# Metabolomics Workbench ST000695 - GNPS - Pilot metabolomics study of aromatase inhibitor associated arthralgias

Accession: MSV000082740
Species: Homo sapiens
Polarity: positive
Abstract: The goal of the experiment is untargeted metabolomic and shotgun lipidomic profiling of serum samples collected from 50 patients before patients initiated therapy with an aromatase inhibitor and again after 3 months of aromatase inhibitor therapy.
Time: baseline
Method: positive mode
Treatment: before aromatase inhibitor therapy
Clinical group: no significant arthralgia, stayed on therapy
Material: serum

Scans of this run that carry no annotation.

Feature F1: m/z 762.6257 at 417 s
760.1478 <5>
385.2729 <5>
378.2780 <2>
186.0775 <14>
185.0762 <36>
184.0733 <100>
124.9998 <2>

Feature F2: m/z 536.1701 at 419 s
536.1661 <100>
519.1417 <26>
503.1085 <34>
415.0362 <26>
341.0176 <12>
326.9657 <15>
299.0619 <16>
281.0518 <73>
221.0856 <6>
147.0661 <10>

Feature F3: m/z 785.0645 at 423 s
782.5678 <6>
761.5724 <4>
760.5829 <4>
185.0765 <7>
184.0733 <100>
124.9999 <3>
86.0975 <2>

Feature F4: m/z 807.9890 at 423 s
788.6063 <21>
787.6039 <100>
786.6003 <94>
185.0758 <5>
184.0734 <49>

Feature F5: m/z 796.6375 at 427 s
789.6104 <19>
788.6049 <57>
787.6028 <66>
786.5994 <28>
655.5560 <8>
186.0779 <3>
185.0765 <8>
184.0734 <100>

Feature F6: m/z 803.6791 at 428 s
801.0496 <6>
794.5990 <3>
787.5916 <8>
786.6003 <76>
785.6501 <4>
745.6302 <6>
745.5930 <24>
662.5487 <3>
185.0722 <5>
184.0731 <100>

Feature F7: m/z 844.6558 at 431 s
844.6513 <17>
786.5994 <100>
184.0730 <11>

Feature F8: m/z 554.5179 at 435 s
536.5314 <100>
535.5302 <3>
534.5246 <3>
518.5217 <9>
283.2831 <5>
282.2780 <3>
266.2750 <18>
265.2719 <36>
264.2690 <20>
253.2718 <3>

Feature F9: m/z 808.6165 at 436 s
788.6062 <4>
787.6040 <87>
786.6016 <100>
749.5102 <53>
625.5149 <41>
603.5351 <10>
185.0766 <4>
184.0735 <73>
146.9811 <4>

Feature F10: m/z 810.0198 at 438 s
807.6255 <2>
791.6419 <3>
789.6133 <4>
788.6066 <9>
787.6053 <9>
786.6016 <5>
750.5136 <12>
626.5186 <9>
185.0768 <2>
184.0735 <100>

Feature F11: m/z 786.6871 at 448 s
784.1185 <9>
768.6437 <10>
185.0758 <31>
184.0726 <100>
124.9995 <4>
86.0974 <2>

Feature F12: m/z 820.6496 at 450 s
762.6002 <100>
184.0731 <29>

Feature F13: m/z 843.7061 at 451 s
843.7039 <11>
785.6517 <100>
767.6356 <1>
184.0729 <15>

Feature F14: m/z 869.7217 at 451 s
869.7177 <10>
811.6654 <100>
811.5927 <7>
184.0728 <16>

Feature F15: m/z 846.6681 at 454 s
846.6580 <27>
788.6154 <100>
184.0730 <11>

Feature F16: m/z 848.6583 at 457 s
848.6511 <100>
845.9282 <1>
790.6200 <20>
789.6171 <2>
184.0728 <14>

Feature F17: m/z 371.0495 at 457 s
371.0540 <100>
329.0031 <17>
311.0228 <10>
310.9867 <13>
268.9641 <2>
232.9815 <12>
195.0358 <65>
134.9824 <8>
116.9675 <30>
59.0640 <3>

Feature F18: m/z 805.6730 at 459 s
805.6718 <100>
799.6614 <1>
788.6201 <1>
788.5977 <1>
747.6037 <10>
746.5974 <1>
664.5814 <1>
622.4907 <1>
184.0729 <20>
146.9770 <1>

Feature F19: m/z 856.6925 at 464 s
798.6323 <100>
797.6201 <2>
797.5139 <1>
796.6351 <8>
673.5035 <1>
184.0731 <15>

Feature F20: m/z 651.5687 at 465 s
651.5654 <100>
339.2833 <12>
337.2742 <9>
195.0323 <3>
59.0627 <37>

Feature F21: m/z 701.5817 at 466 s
701.5823 <100>
699.3314 <2>
666.5893 <1>
184.0706 <8>
59.0625 <14>

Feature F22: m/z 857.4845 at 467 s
857.4803 <15>
799.6669 <100>
195.0361 <8>
184.0735 <15>

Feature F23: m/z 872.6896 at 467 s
814.6313 <100>
184.0737 <12>

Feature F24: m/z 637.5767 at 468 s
620.5340 <9>
602.5223 <100>
601.5161 <2>
340.2925 <11>
339.2899 <9>
338.2757 <9>
337.2750 <8>

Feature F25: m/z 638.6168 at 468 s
621.5344 <9>
603.5255 <100>
602.5253 <4>
601.5226 <3>
341.2973 <7>
340.2926 <10>
339.2811 <8>
338.2777 <7>
337.2742 <5>
283.2639 <4>

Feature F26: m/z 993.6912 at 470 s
993.6952 <21>
799.6660 <100>
184.0730 <11>

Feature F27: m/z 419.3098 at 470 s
419.3152 <100>
410.3050 <21>
384.3193 <12>
314.9828 <5>
293.1759 <10>
275.1700 <2>
149.0241 <29>
127.1444 <5>
116.9772 <5>
71.0842 <3>

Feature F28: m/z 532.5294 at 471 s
532.5236 <100>
333.3041 <13>
319.2856 <8>
195.0333 <6>
151.0969 <28>
89.0610 <8>

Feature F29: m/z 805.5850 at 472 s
800.6607 <16>
799.6600 <16>
787.6686 <24>
747.6060 <100>
664.5770 <29>
421.3221 <25>
420.3194 <13>
386.2736 <55>
385.2751 <63>
184.0724 <83>

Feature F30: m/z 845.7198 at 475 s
845.7206 <14>
787.6683 <100>
787.5917 <2>
184.0733 <17>

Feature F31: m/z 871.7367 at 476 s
871.7349 <16>
813.6825 <100>
184.0735 <15>

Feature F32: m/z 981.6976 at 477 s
981.6931 <24>
787.6661 <100>
184.0736 <13>

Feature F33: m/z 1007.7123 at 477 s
1007.7123 <22>
813.6826 <100>
184.0734 <11>

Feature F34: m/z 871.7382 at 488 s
871.7337 <15>
813.6835 <100>
184.0733 <15>

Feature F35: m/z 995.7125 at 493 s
995.7120 <21>
801.6823 <100>
783.6755 <1>
184.0729 <12>

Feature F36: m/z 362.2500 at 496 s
344.2568 <11>
327.2562 <44>
326.2356 <100>
308.2202 <34>
280.2251 <52>
251.2006 <55>
233.1940 <18>
215.1757 <14>
139.1112 <11>
133.1050 <20>

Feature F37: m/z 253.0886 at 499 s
253.0892 <11>
195.0358 <100>
152.9886 <2>
134.9783 <5>
116.9677 <58>
114.9532 <2>
88.9378 <2>
59.0626 <41>

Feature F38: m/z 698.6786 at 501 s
681.6195 <32>
663.5770 <91>
640.6143 <62>
591.3482 <30>
453.3616 <91>
425.3251 <42>
370.3513 <41>
312.2878 <38>
311.2917 <100>
59.0626 <64>

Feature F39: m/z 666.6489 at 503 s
666.6423 <100>
664.5049 <1>
648.6242 <14>
631.5643 <9>
630.6188 <2>
369.3422 <4>
311.2939 <11>
282.2811 <1>
262.2501 <1>
59.0630 <4>

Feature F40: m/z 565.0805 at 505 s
565.0776 <10>
371.0535 <100>
353.0427 <5>
329.0077 <15>
310.9960 <5>
294.9967 <1>
268.9507 <3>
252.9585 <1>
195.0356 <20>
116.9669 <2>

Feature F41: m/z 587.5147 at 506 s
587.5122 <100>
570.4008 <10>
550.6336 <34>
550.6129 <35>
195.0379 <3>
116.9661 <2>
60.0634 <3>
59.0868 <1>
59.0636 <24>

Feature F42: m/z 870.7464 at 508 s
870.7470 <100>
837.6811 <1>
812.7022 <4>
812.6726 <2>
812.6133 <24>
794.6869 <12>
632.6307 <7>
264.2653 <2>
184.0733 <4>
59.0625 <2>

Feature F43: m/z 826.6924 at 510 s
816.6938 <2>
815.6957 <100>
814.6857 <3>
808.6776 <2>
778.6049 <24>
768.5942 <6>
654.6152 <13>
632.6302 <2>
493.3833 <2>
184.0736 <37>

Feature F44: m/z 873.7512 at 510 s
873.7502 <12>
815.6984 <100>
184.0733 <14>

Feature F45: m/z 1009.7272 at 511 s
1009.7296 <22>
815.6980 <100>
184.0728 <11>

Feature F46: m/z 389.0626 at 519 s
389.0641 <7>
371.0543 <21>
329.0067 <1>
195.0358 <100>
152.9877 <2>
134.9778 <4>
116.9680 <25>

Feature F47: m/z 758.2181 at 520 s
758.2213 <100>
503.1073 <11>
429.0941 <8>
415.0327 <6>
355.0669 <6>
341.0171 <6>
299.0619 <3>
281.0508 <13>
221.0816 <3>
184.0742 <6>

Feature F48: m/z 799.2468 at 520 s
799.2495 <100>
782.5629 <3>
781.1019 <4>
781.0699 <2>
605.0823 <12>
587.0568 <6>
411.0458 <31>
217.0185 <18>
184.0751 <8>
59.0627 <7>

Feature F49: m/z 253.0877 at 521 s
253.0885 <10>
195.0356 <100>
152.9899 <2>
134.9782 <5>
116.9678 <59>
114.9528 <2>
88.9371 <2>
59.0629 <41>

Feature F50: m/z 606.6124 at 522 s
606.6175 <100>
589.5696 <1>
589.5422 <1>
588.6052 <29>
412.2705 <2>
340.3556 <12>
284.2922 <3>
266.2844 <25>
218.0243 <1>
195.0385 <1>

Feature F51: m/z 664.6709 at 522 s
664.6639 <100>
647.5758 <4>
647.5291 <4>
646.6407 <19>
646.5849 <4>
629.5606 <5>
552.3470 <7>
278.2858 <4>
262.2539 <5>
59.0618 <10>

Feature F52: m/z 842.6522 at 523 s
842.6598 <100>
824.7181 <3>
784.5831 <10>
670.6044 <3>
630.6342 <2>
630.6100 <3>
195.0355 <63>
185.0775 <4>
184.0732 <35>
116.9673 <4>

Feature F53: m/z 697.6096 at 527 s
697.6027 <100>
636.6252 <7>
618.6196 <20>
600.4721 <6>
370.3544 <15>
370.3440 <4>
369.3523 <11>
312.3112 <5>
311.2895 <5>
59.0634 <15>

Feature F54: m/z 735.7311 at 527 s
735.7391 <33>
677.5367 <6>
636.6225 <30>
618.6186 <100>
600.5845 <5>
417.3466 <5>
264.2751 <6>
264.2605 <6>
250.2547 <10>
184.0761 <6>

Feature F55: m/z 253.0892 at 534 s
253.0910 <10>
195.0358 <100>
159.0120 <1>
152.9896 <2>
134.9787 <5>
116.9682 <63>
114.9520 <2>
88.9380 <2>
59.0629 <40>

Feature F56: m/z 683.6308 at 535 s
683.6217 <68>
665.6602 <55>
638.6504 <64>
578.5214 <100>
488.9541 <25>
410.3373 <23>
409.3227 <23>
386.3579 <30>
384.3073 <22>
59.0657 <29>

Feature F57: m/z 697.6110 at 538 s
672.6231 <22>
652.6520 <41>
651.6161 <7>
634.6395 <100>
633.6655 <7>
633.6383 <21>
616.6302 <16>
370.3478 <7>
265.2692 <13>
264.2694 <12>

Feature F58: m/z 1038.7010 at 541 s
1038.6915 <20>
1021.8320 <14>
985.7563 <9>
985.7244 <8>
844.7204 <6>
844.6789 <20>
389.0659 <100>
371.0538 <70>
310.3116 <3>
195.0351 <50>

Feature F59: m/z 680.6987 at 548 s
680.7001 <26>
663.4563 <100>
662.6690 <4>
645.5707 <8>
635.6602 <4>
617.6398 <4>
607.3917 <34>
551.3278 <23>
495.2634 <19>
369.3526 <19>

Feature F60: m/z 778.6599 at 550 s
778.6603 <93>
761.6274 <19>
760.6547 <6>
743.6193 <100>
731.5944 <6>
491.3394 <16>
473.3302 <17>
461.2901 <6>
237.0444 <9>
221.0471 <14>
